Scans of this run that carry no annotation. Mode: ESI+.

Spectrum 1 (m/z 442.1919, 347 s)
233.0789 (100), 442.1946 (94), 419.1725 (46), 236.9921 (37), 234.0861 (27), 404.4693 (27), 420.1736 (27), 401.1760 (25), 108.0552 (23), 426.3169 (23), 421.1733 (22), 438.1820 (22), 440.3556 (21), 273.2519 (21), 418.8796 (21), 340.3140 (20), 422.1693 (20), 223.9783 (19), 313.2012 (19), 222.9673 (19), 383.1574 (18), 305.7075 (17)

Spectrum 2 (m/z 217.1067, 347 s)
195.0514 (100), 105.0401 (87), 217.1061 (64), 204.0575 (58), 141.0938 (58), 176.1002 (57), 209.8655 (57), 160.9964 (55), 165.1033 (53), 99.0654 (53), 146.0118 (52), 183.1091 (51), 197.0137 (47), 170.2020 (47), 178.9979 (45), 177.9596 (43), 205.0497 (42), 197.1235 (40), 174.7995 (28), 100.9439 (17), 165.0037 (15), 188.9680 (5)

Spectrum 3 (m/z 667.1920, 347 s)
353.0830 (100), 338.1091 (55), 355.0798 (51), 354.0845 (42), 351.1204 (38), 337.1042 (35), 211.0969 (35), 635.0346 (29), 154.1127 (27), 586.0735 (27), 500.9731 (27), 177.1252 (26), 339.1049 (26), 350.8864 (25), 601.0526 (25), 246.9962 (25), 505.1865 (25), 232.1281 (24), 371.1693 (24), 359.2241 (24), 664.4877 (24), 530.3519 (23)

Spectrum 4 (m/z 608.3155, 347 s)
337.1069 (100), 338.1104 (73), 365.1410 (67), 304.6692 (55), 254.9952 (49), 267.1612 (46), 366.1360 (46), 449.9948 (46), 279.1687 (44), 419.1278 (43), 452.0508 (40), 225.0118 (39), 341.1249 (39), 550.2194 (39), 279.2019 (38), 448.0025 (38), 585.2172 (38), 567.2993 (37), 293.1360 (36), 265.1343 (34), 310.3126 (34), 595.1799 (34)

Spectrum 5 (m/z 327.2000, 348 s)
327.1996 (100), 199.0429 (48), 195.1110 (43), 127.1141 (41), 267.1419 (37), 226.1465 (35), 185.0294 (34), 153.0929 (33), 79.8819 (32), 170.1165 (31), 297.9171 (31), 189.1294 (30), 90.0562 (30), 205.1069 (29), 311.2205 (29), 325.1774 (28), 171.0096 (26), 241.0963 (26), 147.0659 (26), 292.2011 (26), 107.0904 (24), 205.1325 (24)

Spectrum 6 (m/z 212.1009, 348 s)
149.0624 (100), 105.0351 (49), 150.0649 (14), 149.0863 (9), 135.1486 (9), 168.0719 (8), 159.1204 (8), 83.0848 (7), 177.1095 (7), 112.9172 (6), 106.0397 (6), 151.0656 (6), 124.0489 (5), 169.8781 (4), 148.9547 (3), 195.1249 (3), 152.0518 (2)

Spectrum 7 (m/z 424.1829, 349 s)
365.1335 (100), 401.1643 (62), 93.0711 (52), 158.1590 (49), 162.9826 (49), 419.1775 (49), 420.1758 (44), 151.0460 (44), 338.0957 (43), 165.1239 (42), 349.1685 (40), 389.2323 (39), 337.0972 (37), 402.1582 (35), 142.0992 (34), 136.0073 (33), 143.1081 (33), 381.1526 (33), 405.1496 (32), 236.9933 (32), 312.1294 (32), 199.0008 (31)

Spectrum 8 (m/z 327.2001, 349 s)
327.2003 (100), 185.0309 (58), 199.0457 (57), 153.1003 (53), 325.3163 (53), 123.0788 (49), 230.2152 (41), 213.0540 (39), 273.1897 (36), 118.0873 (36), 294.1821 (34), 92.0574 (34), 307.1484 (33), 119.0870 (32), 93.0730 (30), 187.1445 (30), 309.1863 (30), 113.1328 (29), 251.1721 (29), 284.1431 (29), 307.2704 (26), 286.2849 (25)

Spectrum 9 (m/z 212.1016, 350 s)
149.0618 (100), 105.0350 (48), 150.0654 (23), 106.0394 (15), 175.1494 (10), 146.9743 (9), 151.0704 (9), 149.0920 (8), 195.1249 (8), 84.9597 (7), 130.1441 (6), 155.1089 (6), 115.9688 (5), 165.1622 (4)

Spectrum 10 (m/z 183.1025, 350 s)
141.9594 (100), 161.0968 (64), 119.0870 (61), 125.0539 (55), 95.0859 (54), 183.1063 (52), 156.1703 (49), 167.0760 (49), 158.0165 (48), 97.9685 (48), 113.9652 (46), 167.1069 (44), 165.0881 (41), 90.9526 (39), 114.9563 (39), 139.0799 (38), 159.9688 (38), 160.9713 (38), 156.1356 (34), 158.9725 (32), 179.0061 (31), 166.1062 (29)

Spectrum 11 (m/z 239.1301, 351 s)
163.0759 (100), 105.0355 (33), 179.0008 (19), 117.0984 (17), 197.0819 (17), 163.1121 (17), 135.0839 (16), 164.0845 (15), 222.1514 (15), 195.0472 (15), 239.1281 (14), 178.0924 (13), 160.9916 (12), 223.1222 (11), 143.1129 (8), 197.0093 (7)

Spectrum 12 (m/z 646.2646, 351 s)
149.0599 (100), 337.1088 (52), 315.1261 (25), 332.1510 (13), 227.1311 (10), 316.1319 (10), 401.1624 (10), 383.0684 (9), 456.1433 (9), 339.2262 (9), 357.1178 (8), 383.1462 (8), 139.0800 (8), 338.1141 (8), 102.8846 (7), 510.0959 (7), 191.1359 (7), 333.1571 (7), 337.1705 (7), 343.1550 (7), 126.9550 (6), 277.1037 (6)

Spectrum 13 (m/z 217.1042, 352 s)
160.9974 (100), 197.0121 (94), 180.0316 (85), 95.0568 (83), 195.0513 (83), 191.1222 (81), 145.1270 (77), 196.0507 (76), 106.0336 (75), 195.0083 (75), 179.0020 (69), 201.1124 (67), 177.0144 (63), 180.9930 (55), 105.0337 (51), 199.0907 (48), 215.0230 (48), 171.0903 (45), 105.1451 (33), 165.9961 (31), 134.9384 (26), 155.1040 (23)

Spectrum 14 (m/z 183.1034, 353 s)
183.1053 (100), 123.0457 (81), 171.0745 (59), 165.0928 (50), 97.0693 (49), 141.9572 (48), 125.0635 (43), 140.0850 (41), 170.0646 (39), 143.9630 (35), 101.9511 (34), 147.0827 (31), 149.0978 (26), 159.9715 (23), 161.0292 (14), 159.0827 (4)

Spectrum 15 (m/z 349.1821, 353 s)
347.2061 (100), 131.0777 (72), 195.1275 (66), 151.0948 (63), 333.3254 (59), 333.3042 (57), 188.8205 (50), 282.0859 (49), 123.0832 (48), 233.0802 (48), 347.0357 (47), 117.9961 (46), 133.0881 (45), 120.0891 (44), 333.3171 (39), 334.3084 (35), 231.1208 (28), 313.8278 (28), 313.2048 (27), 267.1547 (25), 217.0797 (22), 333.3532 (19)

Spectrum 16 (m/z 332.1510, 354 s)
149.0619 (100), 150.0644 (14), 105.0341 (13), 330.3386 (4), 315.1167 (3)

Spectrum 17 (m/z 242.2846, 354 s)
242.2866 (100), 95.0490 (19), 207.1359 (18), 165.0880 (17), 122.8892 (16), 219.0553 (15), 227.1339 (15), 167.1402 (12), 183.1736 (12), 193.1610 (11), 184.9427 (10), 130.9617 (2)

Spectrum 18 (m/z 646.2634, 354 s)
149.0620 (100), 337.1049 (69), 315.1226 (34), 150.0678 (28), 148.9837 (20), 335.1904 (20), 332.2473 (20), 333.1657 (18), 332.1552 (17), 621.0861 (17), 607.3071 (17), 161.0141 (16), 339.1892 (16), 538.1861 (16), 609.3025 (15), 596.0533 (15), 305.1865 (14), 333.2190 (14), 619.6800 (14), 365.1351 (14), 422.9867 (14), 196.1201 (14)

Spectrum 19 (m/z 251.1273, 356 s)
251.1249 (100), 121.0649 (48), 199.0262 (39), 177.0911 (38), 166.1012 (35), 88.0846 (34), 204.1373 (34), 105.0351 (34), 104.1081 (33), 230.0616 (30), 119.0914 (28), 226.8706 (25), 175.1074 (24), 235.1670 (10)

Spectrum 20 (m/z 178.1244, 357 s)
178.1248 (100), 149.0252 (35), 176.1243 (35), 160.1100 (29), 119.0524 (23), 105.0345 (22), 140.9736 (22), 126.9640 (19), 155.9718 (16)

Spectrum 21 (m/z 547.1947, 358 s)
337.1067 (100), 338.1071 (24), 233.0791 (14), 233.1141 (5), 339.1218 (5), 261.9918 (4), 468.0831 (4), 245.0699 (4), 144.0206 (4), 217.8248 (3), 377.6994 (3), 516.9435 (3), 332.1937 (3), 337.7272 (3), 234.0873 (3), 235.0880 (3), 336.1181 (3), 502.1274 (3), 124.0779 (3), 336.8145 (3), 333.2162 (2), 448.0121 (2)

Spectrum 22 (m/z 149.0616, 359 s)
149.0618 (100), 105.0350 (23), 131.9784 (4), 88.0697 (3), 104.0960 (2), 89.9168 (2), 106.0357 (2), 145.8224 (1), 96.1025 (1)

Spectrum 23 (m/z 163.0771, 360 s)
163.0760 (100), 105.0343 (66), 125.9849 (24), 126.9014 (20), 151.1097 (16), 99.9718 (11), 106.0398 (10)

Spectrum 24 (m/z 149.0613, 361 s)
149.0619 (100), 105.0340 (27), 126.9729 (5), 129.9808 (5), 88.9542 (3), 131.0892 (3), 133.0859 (3), 89.0104 (3), 109.0992 (3), 127.0692 (3), 105.0880 (3), 139.0025 (3), 122.9465 (2)

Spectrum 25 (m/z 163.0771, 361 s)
105.0357 (100), 163.0772 (87), 125.9914 (27), 160.0747 (26), 92.9541 (15), 106.0356 (6)

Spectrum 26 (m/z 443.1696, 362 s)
233.0791 (100), 225.1551 (24), 389.1577 (20), 262.0717 (20), 234.0816 (19), 105.0370 (19), 405.0174 (19), 101.0779 (18), 222.9740 (18), 441.2836 (17), 182.0535 (17), 420.1811 (17), 86.0958 (16), 424.7343 (16), 383.1771 (16), 185.1159 (16), 217.1999 (16), 410.1543 (15), 401.1609 (14), 269.1111 (14), 132.1199 (14), 419.8691 (14)

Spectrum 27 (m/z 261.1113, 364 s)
261.1125 (100), 227.1612 (34), 227.1342 (24), 209.1580 (21), 225.1523 (21), 175.0259 (20), 105.0371 (19), 189.1159 (18), 183.2061 (17), 245.1755 (16), 99.0438 (15), 160.9916 (14), 184.1086 (14), 212.0196 (13), 255.0274 (12)

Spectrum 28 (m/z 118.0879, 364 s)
118.0873 (100), 105.7105 (19), 98.9587 (16), 103.1590 (10)

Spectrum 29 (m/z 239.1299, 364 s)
105.0346 (100), 163.0763 (96), 115.0758 (42), 221.1199 (39), 190.0629 (39), 81.0858 (37), 117.0921 (37), 206.1217 (36), 217.9772 (36), 117.0567 (36), 164.0801 (36), 116.9470 (35), 233.7456 (35), 80.9551 (33), 207.0560 (29), 160.9916 (25), 172.8264 (25), 224.1244 (23), 221.1554 (13), 219.0527 (5)

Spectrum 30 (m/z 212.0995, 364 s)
149.0618 (100), 105.0350 (47), 150.0654 (18), 171.0851 (10), 123.0481 (10), 135.0863 (9), 176.0794 (9), 78.9078 (8), 137.0014 (8), 175.1443 (8), 151.1145 (7), 151.0681 (7), 113.0990 (6), 177.1626 (6), 151.1561 (5), 167.1096 (4), 179.9409 (4)

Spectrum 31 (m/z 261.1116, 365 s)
261.1112 (100), 215.0639 (14), 99.0478 (13), 151.1170 (12), 216.9308 (11), 255.0782 (11), 199.2114 (10), 190.1288 (10), 243.0605 (9), 238.0444 (9), 184.1006 (9), 207.1419 (8), 164.9836 (7), 197.0457 (7), 159.0003 (5), 169.0890 (3), 209.1495 (3), 170.0856 (1)

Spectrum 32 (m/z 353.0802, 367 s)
353.0825 (100), 299.7936 (46), 351.2159 (41), 351.1805 (37), 289.1444 (33), 197.1294 (32), 333.1905 (32), 351.1179 (31), 267.0446 (29), 254.0728 (27), 332.3093 (27), 281.1889 (26), 114.0778 (24), 335.1819 (24), 347.1325 (23), 266.1327 (23), 335.3238 (22), 331.2014 (22), 302.2285 (21), 167.1070 (20), 268.0559 (20), 313.2932 (18)

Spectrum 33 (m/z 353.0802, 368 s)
353.0823 (100), 331.3061 (82), 197.0093 (49), 149.0663 (48), 310.1764 (48), 181.0866 (45), 123.1186 (40), 331.1975 (38), 351.2118 (38), 95.0894 (37), 301.0096 (34), 335.2762 (34), 264.9275 (34), 337.2045 (32), 97.0498 (27), 334.3070 (27), 196.9647 (23), 333.0560 (21), 351.2704 (21), 183.1576 (19), 350.2243 (17)

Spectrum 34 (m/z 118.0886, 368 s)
118.0883 (100), 85.9484 (13), 99.9638 (9), 103.0096 (6)

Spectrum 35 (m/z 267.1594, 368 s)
267.1620 (100), 241.0747 (36), 171.1188 (33), 189.1541 (31), 233.0713 (31), 208.1185 (30), 209.1249 (28), 227.0596 (28), 227.1491 (28), 249.1443 (28), 237.0883 (27), 91.0550 (26), 195.1999 (24), 123.0855 (22), 207.1246 (22), 233.2291 (21), 231.1361 (18), 103.0641 (17), 126.0205 (7)

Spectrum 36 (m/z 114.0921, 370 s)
114.0939 (100), 75.0139 (24), 78.0518 (16)

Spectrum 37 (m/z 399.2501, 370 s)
283.2629 (100), 297.3042 (48), 244.0870 (47), 98.9823 (45), 268.1531 (41), 382.1038 (39), 151.0997 (38), 127.0737 (37), 319.2899 (37), 379.2492 (37), 321.1703 (35), 128.0750 (31), 178.1214 (31), 303.0338 (30), 299.1740 (29), 337.0995 (29), 309.1023 (28), 365.3118 (27), 285.0651 (25), 295.1613 (24), 313.1978 (23), 282.9981 (22)

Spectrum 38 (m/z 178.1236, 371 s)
178.1250 (100), 137.1620 (24), 149.0105 (23), 123.0855 (22), 119.0502 (17), 166.0601 (13), 142.9702 (12), 107.0513 (11), 135.0608 (5)

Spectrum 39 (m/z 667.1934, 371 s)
353.0828 (100), 267.0543 (53), 337.1010 (46), 354.0842 (37), 355.0844 (37), 295.0113 (35), 648.4048 (34), 357.1403 (34), 626.3590 (32), 351.2188 (31), 338.1177 (31), 578.0699 (29), 611.2181 (26), 371.0794 (25), 562.9855 (25), 626.2844 (25), 647.0389 (25), 356.0817 (24), 546.2917 (24), 355.1446 (23), 460.1940 (23), 364.0898 (23)

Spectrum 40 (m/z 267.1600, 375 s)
267.1618 (100), 225.1075 (47), 249.1426 (37), 265.2512 (37), 152.0714 (36), 139.0753 (35), 99.0418 (29), 134.0992 (28), 233.1927 (28), 206.1217 (27), 179.0008 (25), 208.1214 (25), 249.1945 (23), 215.0784 (19), 233.0834 (18), 209.1148 (15), 209.0774 (12), 117.9531 (4)

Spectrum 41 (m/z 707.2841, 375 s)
365.1372 (100), 337.1053 (23), 366.1333 (21), 324.3741 (18), 243.1006 (14), 378.9516 (13), 244.0996 (12), 320.2059 (12), 295.0830 (12), 381.1644 (11), 395.0504 (11), 366.2056 (11), 394.2606 (10), 239.0851 (10), 282.0461 (9), 586.2571 (9), 115.1312 (9), 185.0808 (9), 371.1637 (9), 703.4230 (9), 293.1739 (9), 336.8907 (9)

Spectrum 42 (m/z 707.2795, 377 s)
365.1345 (100), 366.1370 (41), 261.1070 (17), 424.1158 (15), 395.0883 (14), 409.0514 (14), 91.0493 (13), 391.2504 (12), 432.2643 (12), 407.0641 (12), 365.2057 (12), 283.1486 (11), 397.2617 (11), 234.9777 (11), 336.0298 (11), 664.0626 (11), 330.7560 (11), 392.0372 (11), 399.1657 (11), 173.0588 (10), 272.1194 (10), 419.1849 (10)

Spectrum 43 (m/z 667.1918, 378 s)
353.0794 (100), 337.1101 (50), 551.6575 (31), 389.2091 (28), 356.0482 (26), 330.7349 (26), 291.2304 (25), 425.9237 (25), 290.1763 (25), 338.1085 (25), 353.1696 (25), 355.2272 (23), 351.2148 (23), 371.1562 (23), 391.0388 (23), 197.0178 (22), 348.0850 (20), 339.1055 (19), 351.1850 (19), 188.0595 (19), 355.2903 (19), 365.1528 (19)

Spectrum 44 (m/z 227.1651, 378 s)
149.0593 (100), 105.0354 (75), 208.0728 (46), 127.0738 (45), 95.0608 (40), 150.0756 (39), 211.0977 (37), 180.9931 (36), 142.0970 (34), 134.1430 (33), 149.1368 (33), 160.9916 (31), 192.1928 (29), 133.1067 (27), 209.1516 (22), 204.0777 (21), 184.9890 (19), 103.8467 (16), 164.1064 (15), 159.1532 (13), 124.0866 (8)

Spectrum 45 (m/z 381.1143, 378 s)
204.1374 (100), 322.1440 (91), 379.1685 (82), 359.2172 (79), 337.2068 (78), 363.2769 (78), 195.1223 (70), 340.0726 (66), 264.8792 (64), 250.3130 (63), 301.1340 (61), 365.2288 (61), 175.1338 (60), 243.1380 (57), 379.2188 (54), 363.3166 (46), 370.1191 (45), 325.0512 (31), 312.1648 (30), 246.0977 (27), 338.1179 (27), 341.2173 (19)

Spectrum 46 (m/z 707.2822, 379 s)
365.1389 (100), 366.1436 (30), 395.1139 (24), 247.7752 (21), 164.0605 (20), 437.2221 (20), 215.0202 (19), 243.1535 (18), 309.1971 (18), 163.0843 (17), 363.9686 (17), 377.2356 (17), 390.0409 (17), 391.2027 (17), 407.0544 (17), 219.1204 (16), 292.9630 (16), 704.1617 (16), 267.0544 (16), 403.1159 (16), 367.1374 (16), 537.1313 (16)

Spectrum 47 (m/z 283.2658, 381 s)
265.2481 (100), 249.0567 (76), 125.1029 (70), 127.0761 (65), 111.1206 (64), 278.0942 (62), 186.9625 (60), 240.0791 (56), 126.0563 (55), 268.1439 (54), 176.8929 (53), 85.1028 (52), 213.1762 (50), 109.1014 (47), 248.0288 (42), 106.0419 (41), 136.0701 (40), 97.0989 (37), 149.0641 (37), 223.0485 (37), 235.0909 (37), 105.0311 (35)

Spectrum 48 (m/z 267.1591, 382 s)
267.1559 (100), 212.1528 (49), 186.0964 (44), 209.1206 (44), 222.1528 (43), 109.0661 (41), 207.1390 (41), 111.0766 (39), 141.1058 (38), 175.1495 (38), 246.2100 (36), 177.1626 (36), 155.1412 (34), 169.0502 (31), 189.1279 (30), 203.1389 (29), 183.1012 (26), 248.1195 (26), 177.0541 (24), 265.1833 (24), 92.0213 (4)

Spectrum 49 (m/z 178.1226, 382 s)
142.0946 (100), 178.1228 (82), 97.9902 (52), 149.0155 (39), 119.0502 (35), 156.1605 (33), 105.0412 (26)

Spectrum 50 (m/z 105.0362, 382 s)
105.0346 (100), 101.9974 (29), 83.6657 (26), 90.5266 (21)

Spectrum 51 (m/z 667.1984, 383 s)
353.0808 (100), 259.0653 (30), 365.1290 (29), 516.0621 (26), 205.8022 (23), 249.0440 (23), 167.0762 (22), 407.0487 (22), 580.9941 (22), 213.0948 (22), 277.1005 (21), 633.1486 (21), 607.1609 (20), 354.0732 (20), 664.4940 (20), 458.1879 (19), 238.0351 (19), 239.0821 (18), 352.2234 (18), 107.0740 (18), 261.1203 (18), 273.1998 (18)

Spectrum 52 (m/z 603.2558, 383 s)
365.1400 (100), 337.1063 (57), 301.1202 (55), 339.8124 (49), 222.1528 (46), 601.0488 (45), 175.0995 (43), 426.9786 (43), 326.1955 (41), 313.0047 (40), 443.1359 (40), 601.2122 (40), 261.1042 (39), 395.1889 (39), 291.1591 (36), 565.1811 (34), 169.1613 (34), 338.1129 (34), 568.1575 (34), 433.1250 (31), 289.1410 (31), 367.1383 (31)

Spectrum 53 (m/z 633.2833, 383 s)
337.1056 (100), 539.4014 (62), 338.1106 (52), 322.0299 (48), 213.1151 (39), 369.0643 (39), 219.0497 (38), 247.2154 (38), 317.0020 (37), 321.1672 (36), 254.9353 (35), 607.2637 (35), 299.2638 (35), 413.9154 (34), 303.0826 (32), 164.0783 (32), 594.0466 (32), 406.2590 (31), 419.1774 (31), 97.0949 (30), 341.2613 (30), 371.2289 (30)

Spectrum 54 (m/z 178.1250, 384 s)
178.1259 (100), 91.0551 (37), 161.0244 (32), 92.0136 (30), 149.0640 (30), 126.8275 (28), 133.0998 (28), 80.9623 (25), 153.0389 (7)

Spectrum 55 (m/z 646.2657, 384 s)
337.1073 (100), 149.0619 (61), 315.1203 (39), 150.0656 (25), 233.0836 (17), 332.1474 (17), 425.0667 (16), 371.0720 (15), 316.1202 (14), 332.0702 (14), 131.0096 (13), 133.0911 (13), 186.9326 (13), 87.0466 (12), 371.1677 (12), 383.2126 (11), 621.2753 (11), 316.1744 (11), 335.1491 (11), 437.2138 (11), 337.0186 (10), 288.1313 (10)

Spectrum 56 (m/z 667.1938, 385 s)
353.0772 (100), 337.1144 (44), 354.0767 (43), 256.9229 (34), 339.2300 (31), 366.1525 (30), 353.1322 (29), 365.1581 (29), 245.0728 (28), 351.1338 (28), 411.2021 (27), 200.0315 (26), 631.1744 (26), 322.1619 (26), 270.1559 (25), 597.9192 (25), 233.1776 (24), 351.1738 (24), 405.0019 (24), 267.1649 (23), 371.1562 (23), 448.0748 (22)

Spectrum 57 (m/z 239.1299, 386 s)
163.0754 (100), 95.0878 (32), 164.0834 (32), 105.0359 (27), 151.0656 (27), 204.1628 (27), 219.0790 (27), 117.0945 (25), 205.1297 (25), 159.1054 (23), 133.0928 (22), 177.1175 (21), 203.0283 (20), 178.0818 (20), 178.1189 (18), 215.0171 (18), 155.9767 (16), 195.1166 (16), 239.1281 (7), 217.8480 (2)

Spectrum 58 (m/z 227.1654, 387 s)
149.0614 (100), 105.0340 (95), 211.0961 (94), 151.1242 (48), 142.9750 (45), 209.1982 (45), 180.1222 (42), 193.0893 (39), 199.2029 (39), 167.1506 (35), 209.1606 (34), 98.9627 (33), 167.0427 (31), 211.1347 (31), 205.0870 (28), 212.1035 (28), 165.1264 (27), 201.0250 (24), 195.9143 (21), 209.1205 (19), 223.1760 (10), 176.8689 (3)

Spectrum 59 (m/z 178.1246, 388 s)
178.1226 (100), 119.0546 (35), 105.0372 (34), 149.0228 (30), 101.9512 (30), 135.9286 (28), 147.0492 (28), 151.1121 (28), 135.9657 (22), 160.9740 (22)

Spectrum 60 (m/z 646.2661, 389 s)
337.1084 (100), 149.0611 (47), 332.1506 (28), 365.1320 (27), 315.1242 (27), 289.1952 (21), 333.2119 (19), 316.1314 (19), 585.0356 (18), 299.0335 (18), 329.1426 (17), 621.2704 (17), 375.2461 (17), 300.9616 (17), 231.0728 (16), 362.7751 (16), 317.1295 (15), 334.6653 (15), 625.0567 (14), 336.1944 (14), 387.1374 (14), 233.0745 (14)

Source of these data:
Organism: Homo sapiens
MS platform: maXis
Preparation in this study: Swab samples analyzed by LC-MS on a C18 column in positive mode, maXis instrument.
Method: C18 column, positive mode, maXis
Material: surfboard swab
Data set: Surferbiome London
Keywords: surferbiome, american gut
